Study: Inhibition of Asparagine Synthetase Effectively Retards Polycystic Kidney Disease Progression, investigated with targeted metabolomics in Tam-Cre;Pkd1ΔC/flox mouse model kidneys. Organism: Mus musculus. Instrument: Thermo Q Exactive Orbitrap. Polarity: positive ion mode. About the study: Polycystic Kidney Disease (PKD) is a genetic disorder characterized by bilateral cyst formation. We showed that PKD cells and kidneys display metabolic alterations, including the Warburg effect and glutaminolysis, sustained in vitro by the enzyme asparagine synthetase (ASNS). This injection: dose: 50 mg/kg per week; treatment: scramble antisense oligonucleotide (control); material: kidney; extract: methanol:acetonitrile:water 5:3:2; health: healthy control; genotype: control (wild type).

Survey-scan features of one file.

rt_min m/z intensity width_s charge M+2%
0.68 245.077 6.8e5 1 - -
0.68 133.061 6.4e5 1 - -
0.68 306.155 6.3e5 2 - -
0.68 297.144 6.3e5 1 - -
0.68 320.091 6.0e5 1 - -
0.68 101.060 5.7e5 1 - -
0.68 303.119 5.6e5 1 - -
0.68 318.166 5.5e5 1 - -
0.68 291.155 5.4e5 1 - -
0.68 423.197 5.4e5 1 - -
0.68 621.193 5.2e5 1 - -
0.68 828.089 5.2e5 1 - -
0.68 112.112 5.1e5 1 - -
0.68 470.144 4.9e5 1 - -
0.68 565.194 4.9e5 1 - -
0.68 231.170 4.7e5 1 - -
0.68 169.036 4.6e5 1 - -
0.68 561.192 4.6e5 1 - -
0.68 189.087 4.4e5 1 - -
0.68 276.158 4.3e5 2 - -
0.68 738.174 3.8e5 1 - -
0.68 301.150 3.7e5 1 - -
0.68 229.118 3.7e5 1 - -
0.68 389.239 3.6e5 1 - -
0.68 262.129 3.6e5 1 - -
0.68 246.145 3.3e5 1 - -
0.68 556.137 3.2e5 1 - -
0.68 187.108 3.1e5 1 - -
0.68 115.050 3.1e5 1 - -
0.68 190.107 3.0e5 1 - -
0.68 141.066 2.8e5 2 - -
0.68 393.169 2.5e5 1 - -
0.68 362.010 2.5e5 1 - -
0.68 144.066 2.3e5 3 - -
0.68 255.134 2.0e5 2 - -
0.68 127.039 2.0e5 9 - -
0.68 245.061 1.9e5 3 - -
0.68 295.129 1.8e5 1 - -
0.68 173.092 1.6e5 2 - -
0.69 146.027 1.9e6 1 - -
0.69 261.144 1.6e6 2 - -
0.69 141.959 1.4e6 1 - -
0.69 120.081 1.2e6 1 - -
0.69 433.106 9.3e5 1 - -
0.69 261.058 5.7e5 1 - -
0.69 173.078 4.6e5 1 - -
0.69 369.590 4.4e5 1 - -
0.69 273.144 4.4e5 1 - -
0.69 260.106 4.2e5 1 - -
0.69 136.076 4.2e5 1 - -
0.69 276.180 4.2e5 1 - -
0.69 828.423 3.3e5 1 - -
0.69 334.043 2.9e5 1 - -
0.69 100.510 2.8e5 2 - -
0.69 88.509 2.6e5 1 - -
0.69 176.038 2.6e5 5 - -
0.69 180.102 2.5e5 2 - -
0.69 77.022 2.2e5 1 - -
0.69 143.034 2.2e5 8 - -
0.69 359.521 2.1e5 2 - -
0.69 606.157 2.0e5 1 - -
0.69 194.118 1.7e5 1 - -
0.69 152.071 1.5e5 2 - -
0.69 386.047 1.4e5 5 - -
0.69 182.985 2.1e6 2 - -
0.69 217.105 1.7e6 1 - -
0.69 205.097 1.6e6 2 - -
0.69 113.964 1.1e6 1 - -
0.69 188.071 1.1e6 2 1 -
0.69 177.032 1.0e6 1 - -
0.69 261.131 9.8e5 2 - -
0.69 111.020 9.1e5 2 - -
0.69 154.990 8.4e5 1 - -
0.69 195.123 8.3e5 2 - -
0.69 99.512 6.9e5 2 - -
0.69 172.977 6.6e5 1 - -
0.69 131.501 5.2e5 2 - -
0.69 359.104 4.6e5 2 - -
0.69 90.526 4.1e5 2 - -
0.69 97.515 4.1e5 2 - -
0.69 127.979 3.8e5 1 - -
0.69 112.018 3.5e5 1 - -
0.69 140.506 3.2e5 2 - -
0.69 474.069 2.9e5 2 - -
0.69 159.026 2.6e5 4 - -
0.69 124.039 1.9e5 4 - -
0.69 275.110 1.7e5 2 - -
0.70 193.930 1.0e6 1 - -
0.70 173.021 1.0e6 1 - -
0.70 220.118 9.4e5 2 - -
0.70 234.957 8.2e5 1 - -
0.70 84.045 6.1e5 4 - -
0.70 239.149 5.0e5 4 - -
0.70 211.940 4.6e5 1 - -
0.70 291.907 4.6e5 5 - -
0.70 288.075 4.0e5 1 - -
0.70 212.043 3.6e5 6 - -
0.70 126.987 2.7e5 1 - -
0.70 318.945 2.5e5 2 - -
0.70 77.999 1.9e5 2 - -
